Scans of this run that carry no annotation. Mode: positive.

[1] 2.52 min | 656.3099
85.081: 110
98.098: 125
182.079: 118
214.188: 318
229.204: 145
251.071: 236
265.089: 188
266.095: 120
377.179: 102
401.131: 123
409.170: 111
451.246: 145
464.250: 98
476.249: 142
493.279: 999
494.281: 295
526.435: 98
656.309: 656

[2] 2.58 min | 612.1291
146.060: 35
192.066: 21
202.017: 26
230.013: 313
231.017: 37
248.024: 566
249.026: 53
257.030: 21
266.034: 679
267.036: 53
284.044: 74
421.071: 999
422.074: 233
423.074: 38
439.081: 211
440.084: 50

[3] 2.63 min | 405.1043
130.092: 101
146.059: 67
147.112: 50
175.123: 54
190.057: 44
214.048: 999
215.049: 106
216.056: 59
228.170: 46
252.055: 64
257.105: 49
319.122: 45
343.984: 62
351.118: 60
361.067: 53
363.215: 83
371.972: 49
379.084: 116

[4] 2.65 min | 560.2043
156.010: 233
201.057: 532
202.059: 145
256.059: 245
271.029: 175
275.062: 150
289.186: 173
292.077: 166
293.012: 827
296.110: 150
298.105: 306
323.091: 785
324.092: 172
394.161: 161
422.157: 999
423.165: 351
439.185: 895
440.189: 227

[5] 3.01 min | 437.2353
110.069: 125
120.081: 100
121.104: 88
123.079: 104
129.101: 224
143.119: 88
145.031: 87
151.058: 88
185.166: 98
195.136: 92
253.143: 91
256.131: 91
265.099: 132
272.160: 89
277.096: 91
301.146: 98
397.679: 93
437.236: 999

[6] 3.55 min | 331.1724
121.061: 62
145.102: 54
171.114: 56
173.135: 67
175.112: 59
183.114: 56
193.129: 69
210.150: 62
215.068: 64
227.057: 79
241.194: 112
245.071: 67
259.152: 999
260.156: 89
263.074: 77
293.043: 58
329.195: 84
331.172: 816

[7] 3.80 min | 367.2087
120.079: 212
121.099: 215
131.084: 163
133.063: 173
133.080: 207
145.133: 160
146.064: 170
161.094: 182
171.077: 190
207.118: 247
211.025: 170
211.122: 462
223.064: 165
274.107: 163
276.189: 187
303.192: 170
319.097: 214
367.208: 999

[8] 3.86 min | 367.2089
116.072: 106
125.101: 88
134.105: 105
143.084: 128
145.066: 97
148.113: 111
151.082: 90
171.114: 100
189.126: 88
209.067: 102
226.140: 87
229.087: 146
241.140: 102
285.188: 106
351.178: 96
365.194: 235
365.225: 124
367.207: 999

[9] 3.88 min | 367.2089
147.115: 146
149.096: 156
153.093: 167
160.104: 132
161.094: 118
163.062: 141
166.091: 124
173.098: 116
183.118: 120
187.157: 125
190.087: 124
195.183: 123
203.125: 152
236.127: 118
285.165: 131
307.161: 136
365.188: 181
367.208: 999

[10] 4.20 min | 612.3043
107.051: 11
116.072: 15
120.079: 13
137.060: 13
196.067: 11
202.083: 13
210.075: 21
263.142: 11
281.159: 15
313.152: 14
321.156: 14
325.149: 32
365.147: 112
366.151: 40
489.224: 14
490.229: 35
491.239: 12
612.303: 999

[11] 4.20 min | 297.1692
107.048: 740
110.060: 236
124.076: 999
125.081: 341
136.075: 277
164.071: 506
180.098: 381
206.114: 322
210.115: 242
211.124: 421
212.127: 205
225.137: 366
239.154: 230
253.132: 326
269.126: 287
283.141: 389
284.150: 257
285.159: 964

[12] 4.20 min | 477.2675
107.051: 102
147.044: 106
180.104: 131
186.122: 105
187.145: 99
247.085: 121
253.172: 109
273.107: 116
333.174: 198
334.179: 103
351.181: 329
352.184: 111
369.193: 108
399.119: 100
405.245: 876
406.248: 259
475.273: 292
477.271: 999

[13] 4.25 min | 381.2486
95.084: 478
105.033: 527
109.099: 399
119.084: 560
131.070: 999
135.071: 389
141.092: 442
145.100: 557
165.077: 412
177.090: 442
185.098: 462
213.127: 495
231.137: 620
232.145: 386
275.156: 481
293.162: 396
365.187: 594
379.249: 373

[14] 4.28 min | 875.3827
150.053: 14
173.091: 18
177.054: 17
215.140: 17
267.167: 16
268.166: 15
325.105: 13
333.208: 13
351.269: 16
354.132: 13
367.207: 13
429.247: 13
446.184: 14
490.232: 14
592.270: 14
832.315: 15
873.369: 68
875.382: 999

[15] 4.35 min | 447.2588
93.070: 44
95.084: 35
123.083: 33
124.074: 51
136.061: 40
137.055: 31
161.132: 32
171.117: 41
223.132: 31
253.196: 47
293.208: 36
326.192: 37
375.236: 999
376.240: 249
377.243: 60
378.151: 35
445.256: 64
447.256: 880

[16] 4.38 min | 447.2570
107.084: 29
110.070: 28
121.103: 28
131.091: 32
133.099: 28
142.087: 30
149.131: 54
159.118: 28
177.052: 53
275.202: 32
317.192: 29
351.183: 48
369.193: 42
375.235: 999
376.239: 220
377.241: 67
445.252: 64
447.257: 795

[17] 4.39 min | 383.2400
91.879: 117
93.072: 123
103.057: 123
112.042: 151
129.068: 142
136.081: 156
160.118: 116
161.056: 119
171.120: 120
206.117: 165
239.127: 213
251.103: 119
253.094: 119
271.200: 132
287.162: 130
339.145: 117
381.226: 782
383.239: 999

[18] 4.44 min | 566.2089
166.091: 126
192.071: 125
193.105: 125
259.105: 122
261.125: 241
409.208: 219
425.197: 127
427.215: 521
428.218: 190
445.227: 999
446.231: 280
525.184: 273
526.190: 109
543.192: 390
544.201: 106
547.322: 107
563.355: 271
564.356: 211

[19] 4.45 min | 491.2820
130.087: 63
159.075: 35
197.132: 39
229.077: 37
252.181: 36
255.092: 34
351.183: 118
363.196: 35
367.127: 50
367.184: 50
368.134: 45
369.192: 81
370.196: 35
370.229: 35
419.261: 886
420.264: 172
489.313: 66
491.282: 999

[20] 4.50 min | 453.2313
109.103: 184
149.131: 188
159.115: 211
162.055: 184
189.159: 177
213.163: 280
247.166: 209
261.189: 179
274.179: 193
295.068: 189
331.152: 425
333.169: 384
349.165: 999
351.183: 388
355.262: 240
367.177: 218
369.192: 309
370.198: 180

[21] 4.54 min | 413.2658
107.047: 54
109.055: 65
119.086: 58
145.101: 69
147.114: 71
157.101: 63
159.120: 85
163.113: 52
171.116: 55
185.102: 51
199.145: 51
219.138: 72
307.165: 49
355.089: 49
355.263: 72
393.226: 68
411.233: 107
413.265: 999

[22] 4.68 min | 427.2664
85.028: 43
109.100: 88
137.060: 38
145.098: 39
159.116: 40
169.104: 45
185.137: 61
191.111: 53
278.217: 40
317.204: 42
323.119: 40
344.259: 39
387.188: 51
394.297: 41
409.253: 46
425.246: 52
425.288: 55
427.266: 999

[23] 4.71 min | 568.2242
355.263: 177
393.210: 347
411.220: 915
412.224: 220
429.231: 902
430.235: 230
445.226: 103
447.242: 492
448.248: 184
465.250: 192
491.176: 206
509.187: 386
510.188: 104
527.198: 999
528.200: 290
529.197: 171
545.208: 560
546.211: 116

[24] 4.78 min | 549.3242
137.059: 38
213.165: 29
355.262: 78
371.235: 29
373.278: 27
419.260: 31
430.303: 34
435.234: 28
447.247: 28
477.303: 550
478.307: 174
493.211: 43
529.311: 33
529.352: 27
546.301: 39
546.349: 38
547.361: 178
549.326: 999

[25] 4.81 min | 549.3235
137.056: 44
293.179: 45
355.264: 82
356.260: 47
381.311: 65
400.195: 40
412.288: 51
413.267: 56
429.234: 42
465.309: 40
477.303: 322
478.305: 107
531.184: 53
531.324: 43
531.365: 48
546.349: 64
547.359: 305
549.325: 999

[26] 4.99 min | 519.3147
215.119: 17
328.201: 15
389.252: 15
447.294: 721
448.297: 166
449.299: 25
519.315: 999

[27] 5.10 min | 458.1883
97.104: 40
105.069: 72
117.071: 45
156.139: 41
162.109: 42
168.177: 39
193.124: 50
239.179: 41
317.179: 495
318.180: 87
333.152: 55
335.190: 999
336.191: 142
337.190: 65
353.197: 499
354.202: 103
354.255: 64
373.119: 61

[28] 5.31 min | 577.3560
116.069: 11
120.082: 13
142.937: 21
169.133: 14
176.105: 23
245.167: 22
289.191: 54
290.206: 10
317.184: 11
447.292: 10
455.314: 12
464.246: 10
505.335: 485
506.339: 126
507.340: 27
575.330: 12
577.355: 999

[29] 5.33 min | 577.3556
142.939: 15
289.191: 11
447.292: 9
505.334: 457
506.338: 141
507.339: 32
577.356: 999

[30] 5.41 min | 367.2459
93.070: 77
130.045: 75
159.114: 101
169.028: 77
170.105: 70
182.101: 68
233.104: 67
253.142: 68
272.062: 83
275.199: 71
277.107: 84
299.115: 82
307.190: 84
315.178: 83
351.337: 78
365.231: 163
365.268: 134
367.246: 999

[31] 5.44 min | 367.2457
93.071: 50
95.050: 48
130.002: 47
130.043: 48
149.130: 47
158.102: 48
159.117: 55
163.109: 48
164.025: 53
197.093: 48
220.170: 48
253.139: 46
257.197: 49
288.119: 55
323.165: 51
334.313: 102
365.232: 104
367.244: 999

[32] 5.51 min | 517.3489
157.103: 52
233.125: 50
264.012: 52
413.238: 108
429.234: 120
431.246: 323
432.250: 77
447.241: 135
449.257: 365
453.273: 50
457.291: 49
465.251: 342
466.253: 116
467.263: 187
495.270: 52
501.353: 75
515.340: 422
517.349: 999

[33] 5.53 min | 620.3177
230.043: 999
231.045: 127
274.932: 106
288.931: 101
289.942: 146
292.923: 100
331.952: 108
333.950: 181
351.961: 169
393.971: 205
413.979: 178
415.969: 144
455.986: 237
475.994: 152
477.991: 383
540.007: 874
558.018: 338
620.316: 497

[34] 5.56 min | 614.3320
95.085: 38
134.059: 42
145.100: 35
162.055: 999
163.058: 159
169.100: 38
206.046: 236
207.049: 35
213.961: 37
224.060: 75
245.159: 88
337.251: 42
353.246: 39
355.263: 307
356.266: 49
373.277: 37
431.367: 36
612.385: 42

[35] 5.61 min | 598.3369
146.060: 29
147.118: 27
159.118: 40
161.133: 30
162.055: 999
163.058: 121
190.050: 421
191.054: 68
192.062: 31
208.060: 463
209.063: 62
325.233: 28
337.254: 27
353.203: 29
355.261: 150
356.267: 35
457.254: 45
458.256: 40

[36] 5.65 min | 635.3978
221.156: 6
246.037: 31
247.040: 8
325.241: 8
333.200: 8
334.204: 5
337.233: 17
371.204: 6
443.262: 6
444.264: 5
505.331: 10
563.377: 255
564.380: 80
565.382: 22
566.387: 5
635.397: 999

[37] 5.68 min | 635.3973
121.100: 7
147.117: 9
246.036: 17
247.062: 6
357.275: 10
369.263: 8
505.334: 7
563.377: 307
564.381: 94
565.382: 17
635.398: 999

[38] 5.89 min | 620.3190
162.057: 32
208.061: 35
230.043: 999
231.046: 138
232.047: 26
355.261: 35
413.266: 303
414.269: 90
431.276: 40
477.988: 44
540.007: 85
558.017: 34
620.318: 608

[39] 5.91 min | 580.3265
128.054: 55
145.103: 26
146.060: 999
147.061: 101
147.114: 28
155.084: 28
159.118: 41
161.130: 31
162.055: 157
174.055: 383
175.058: 28
190.049: 51
192.066: 468
208.060: 67
211.150: 23
245.151: 28
337.253: 30
355.263: 139

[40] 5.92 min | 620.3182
230.043: 999
231.045: 132
289.944: 64
311.949: 51
331.951: 53
351.963: 52
393.969: 66
413.265: 304
413.979: 59
414.270: 75
431.275: 55
455.988: 98
457.984: 64
475.993: 58
477.993: 170
540.007: 273
558.015: 187
620.320: 470

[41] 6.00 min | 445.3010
110.102: 42
133.102: 107
145.104: 43
153.098: 74
161.136: 51
163.113: 53
171.122: 44
174.128: 58
175.113: 42
185.130: 48
211.148: 41
235.106: 108
264.017: 39
285.188: 46
337.250: 40
427.289: 42
443.238: 43
445.303: 999

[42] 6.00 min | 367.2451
81.069: 158
95.049: 202
128.074: 133
147.119: 185
159.119: 135
189.051: 120
229.073: 153
264.021: 126
282.025: 201
287.115: 129
302.819: 135
318.874: 123
347.223: 124
350.298: 126
355.240: 130
365.227: 244
365.262: 158
367.243: 999

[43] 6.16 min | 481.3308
84.081: 409
95.086: 409
135.114: 405
139.077: 517
143.086: 648
147.116: 396
149.096: 522
174.060: 491
189.124: 437
229.159: 374
306.278: 409
307.283: 644
397.270: 432
435.244: 833
437.261: 999
467.266: 369
479.269: 374
479.298: 616

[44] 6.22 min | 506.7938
121.099: 269
133.100: 313
135.081: 264
230.012: 562
245.151: 260
248.022: 691
264.267: 378
266.034: 654
267.041: 282
355.262: 999
357.277: 350
359.672: 267
411.225: 396
429.228: 350
431.248: 278
445.232: 282
447.240: 496
504.375: 538

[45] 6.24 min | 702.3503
152.055: 35
248.094: 35
281.100: 59
293.120: 66
335.133: 68
336.132: 31
363.129: 23
451.163: 31
464.179: 60
468.148: 29
480.149: 26
496.152: 31
498.161: 58
546.292: 26
672.339: 44
684.348: 29
685.342: 25
702.350: 999

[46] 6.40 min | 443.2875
107.086: 61
135.114: 84
149.093: 60
151.071: 71
153.101: 150
191.122: 62
192.109: 79
235.108: 60
235.150: 71
236.118: 87
241.192: 82
243.131: 75
273.163: 60
285.183: 75
425.273: 123
425.337: 96
427.294: 66
443.286: 999

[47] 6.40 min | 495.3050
93.071: 29
95.085: 44
124.998: 46
130.065: 50
131.071: 30
149.093: 27
184.073: 999
185.076: 60
188.143: 63
222.128: 176
223.130: 71
317.176: 31
335.212: 44
336.210: 27
367.219: 54
431.171: 30
481.337: 30
495.306: 225

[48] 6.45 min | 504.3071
95.052: 110
121.102: 184
164.933: 113
195.002: 222
247.169: 123
249.132: 115
263.248: 106
298.085: 113
353.194: 107
468.296: 506
468.811: 260
469.176: 109
469.299: 129
485.364: 110
501.352: 148
502.297: 139
502.357: 152
504.309: 999

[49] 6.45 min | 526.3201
165.091: 125
173.086: 195
173.123: 116
180.068: 118
231.162: 116
255.142: 134
313.173: 129
335.208: 121
373.376: 113
429.379: 162
440.206: 131
469.267: 134
490.310: 761
490.808: 326
491.315: 217
524.305: 144
524.363: 132
526.321: 999

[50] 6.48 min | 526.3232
93.067: 95
97.104: 132
149.094: 91
160.063: 103
173.094: 152
180.070: 93
194.112: 87
230.124: 92
241.167: 90
290.161: 99
351.182: 90
461.795: 101
485.228: 117
490.308: 548
490.809: 378
491.343: 100
524.321: 99
526.322: 999

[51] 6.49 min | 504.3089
109.105: 96
139.072: 146
173.128: 95
174.107: 103
181.086: 146
184.071: 126
194.112: 90
194.999: 115
205.096: 88
251.090: 114
275.199: 108
445.318: 92
468.296: 442
468.796: 290
469.287: 234
501.354: 224
502.343: 138
504.308: 999

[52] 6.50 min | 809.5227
131.066: 9
175.151: 7
329.096: 7
335.222: 9
350.229: 7
351.243: 13
353.193: 7
369.250: 7
433.264: 7
480.276: 10
481.208: 8
730.127: 7
737.326: 9
737.501: 43
738.506: 22
739.508: 7
807.465: 8
809.523: 999

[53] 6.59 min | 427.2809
85.031: 111
95.087: 115
107.083: 128
133.104: 152
145.099: 163
149.095: 124
151.075: 134
178.075: 115
181.128: 112
189.124: 152
211.156: 148
240.102: 117
269.187: 157
315.198: 131
339.188: 124
409.308: 166
425.346: 114
427.285: 999

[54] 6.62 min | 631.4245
95.086: 45
195.069: 32
230.043: 57
279.231: 40
317.179: 448
317.234: 35
318.183: 117
319.227: 63
333.217: 36
335.190: 999
336.193: 229
337.142: 32
345.245: 59
353.199: 627
354.204: 152
355.204: 35
489.294: 34
547.356: 36

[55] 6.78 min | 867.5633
103.073: 9
137.140: 9
279.230: 11
317.200: 10
369.199: 11
397.239: 9
425.265: 13
464.301: 13
465.294: 12
466.304: 11
469.995: 11
510.566: 10
571.267: 9
572.364: 11
761.275: 9
795.550: 45
796.539: 16
867.565: 999

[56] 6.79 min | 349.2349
95.044: 115
97.066: 116
105.068: 130
117.061: 164
123.117: 160
133.101: 115
139.018: 121
177.111: 115
205.170: 136
207.111: 124
209.092: 124
229.076: 113
248.050: 127
263.920: 113
273.099: 166
329.206: 133
335.194: 273
349.233: 999

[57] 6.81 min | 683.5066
138.062: 76
293.169: 75
325.215: 66
344.243: 106
349.233: 258
350.242: 123
351.193: 92
352.249: 97
363.214: 136
365.134: 116
369.192: 89
379.230: 70
389.228: 76
598.392: 294
598.897: 178
680.484: 176
681.487: 189
683.506: 999

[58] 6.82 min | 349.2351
98.971: 90
116.037: 92
124.054: 104
139.901: 102
141.018: 98
146.062: 95
148.060: 96
150.097: 104
156.086: 111
193.121: 112
199.913: 96
205.127: 92
207.011: 99
225.085: 92
231.177: 107
311.220: 99
345.192: 94
349.234: 999

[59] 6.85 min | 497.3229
95.087: 15
107.053: 16
151.085: 21
175.151: 19
194.129: 19
201.135: 23
225.136: 16
235.041: 15
258.167: 15
291.083: 15
390.127: 16
395.245: 15
415.237: 18
448.049: 15
449.358: 16
480.319: 17
495.307: 76
497.323: 999

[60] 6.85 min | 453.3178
107.082: 97
115.036: 108
115.061: 88
123.043: 78
139.110: 82
145.102: 76
190.095: 70
193.119: 94
225.127: 89
249.128: 71
252.153: 71
335.181: 75
337.204: 102
351.369: 88
355.218: 102
361.276: 84
370.130: 84
453.314: 999

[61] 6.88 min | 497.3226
62.068: 28
104.103: 28
147.121: 28
184.072: 40
191.105: 27
225.130: 27
247.155: 44
257.121: 32
258.209: 28
277.224: 43
290.063: 29
298.143: 29
347.249: 29
387.873: 28
421.735: 32
481.118: 27
495.305: 79
497.324: 999

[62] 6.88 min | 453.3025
98.983: 62
115.035: 52
137.038: 59
149.103: 56
155.082: 53
158.059: 60
175.144: 79
183.114: 100
189.167: 71
194.101: 61
212.165: 56
252.146: 57
317.242: 77
337.203: 115
355.206: 66
359.250: 55
405.223: 59
453.300: 999

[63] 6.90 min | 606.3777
105.075: 73
149.132: 101
201.100: 71
209.121: 68
269.086: 73
315.200: 108
333.174: 94
369.195: 73
399.338: 70
541.344: 87
570.364: 411
570.447: 105
570.870: 259
571.357: 100
589.387: 74
603.285: 72
604.392: 127
606.374: 999

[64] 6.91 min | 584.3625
109.105: 53
117.092: 70
119.086: 50
149.133: 74
214.050: 53
230.117: 52
302.096: 50
317.206: 87
319.190: 49
368.090: 51
403.272: 57
460.126: 50
526.668: 55
548.351: 439
548.849: 270
549.363: 102
582.365: 81
584.362: 999

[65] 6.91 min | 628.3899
175.151: 118
195.125: 114
277.218: 103
279.235: 186
317.209: 131
333.176: 100
335.120: 232
336.123: 131
349.237: 185
351.182: 335
369.189: 205
370.189: 190
421.359: 100
592.373: 327
592.882: 196
593.883: 110
596.353: 154
628.387: 999

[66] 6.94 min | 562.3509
131.073: 73
145.105: 69
160.050: 60
194.108: 73
203.950: 59
218.234: 71
249.157: 67
269.125: 86
356.215: 63
395.259: 60
417.723: 60
435.668: 65
526.339: 390
526.840: 249
527.334: 125
527.835: 60
560.352: 59
562.347: 999

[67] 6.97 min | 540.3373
96.054: 56
159.118: 72
184.075: 56
223.127: 98
225.102: 57
245.077: 105
289.165: 56
301.142: 127
304.249: 63
379.265: 60
415.682: 57
450.244: 59
504.326: 379
504.825: 115
505.327: 125
525.455: 60
538.348: 66
540.336: 999

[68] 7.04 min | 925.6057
173.060: 16
184.113: 17
187.133: 16
301.143: 98
415.167: 17
471.085: 17
490.305: 17
494.235: 16
510.022: 17
521.339: 16
665.864: 16
680.030: 17
757.199: 16
853.574: 37
903.964: 16
906.650: 24
922.005: 28
925.605: 999

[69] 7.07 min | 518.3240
121.100: 133
154.155: 79
168.979: 70
184.075: 97
214.171: 104
241.171: 100
269.112: 83
301.145: 79
384.833: 71
387.219: 82
431.309: 82
482.317: 96
482.825: 116
489.313: 154
491.332: 71
494.068: 71
516.358: 77
518.322: 999

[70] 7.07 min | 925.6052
301.139: 163
301.175: 42
302.145: 43
335.193: 38
353.194: 33
369.239: 30
378.688: 30
429.313: 38
455.311: 33
483.333: 30
502.205: 32
516.304: 31
527.262: 31
549.992: 30
853.589: 31
922.009: 92
923.026: 32
925.605: 999

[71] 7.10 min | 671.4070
86.096: 55
109.100: 56
121.067: 60
197.115: 58
250.187: 60
279.235: 60
301.139: 119
421.009: 53
447.355: 55
492.249: 56
493.255: 89
552.209: 56
583.393: 999
583.890: 640
584.397: 198
584.891: 102
668.888: 60
671.404: 172

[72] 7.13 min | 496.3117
123.048: 74
131.086: 56
175.152: 98
189.088: 59
229.045: 64
229.075: 67
238.243: 74
255.159: 72
321.388: 61
375.235: 59
380.687: 58
380.838: 67
390.182: 66
398.080: 61
449.263: 79
463.013: 58
468.331: 64
496.309: 999

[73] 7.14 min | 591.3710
95.084: 42
121.067: 46
131.069: 48
163.112: 44
189.121: 54
247.204: 56
263.203: 47
277.221: 75
291.233: 135
301.141: 46
313.213: 54
355.263: 50
357.267: 47
369.224: 41
555.359: 230
555.861: 144
556.368: 102
591.369: 999

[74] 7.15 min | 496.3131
105.067: 140
122.076: 113
123.042: 113
149.132: 117
161.136: 114
167.146: 122
184.067: 128
222.130: 122
224.930: 158
281.177: 117
283.171: 111
331.405: 113
333.703: 111
357.230: 128
357.316: 117
390.010: 119
431.322: 110
496.310: 999

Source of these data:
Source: Mus musculus
MS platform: maXis
Method: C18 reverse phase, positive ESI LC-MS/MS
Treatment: 6SL in drinking water
Treatment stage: Post-treatment
Time: day after treatment: d16
Material: feces
Keywords: Metabolomics
Accession: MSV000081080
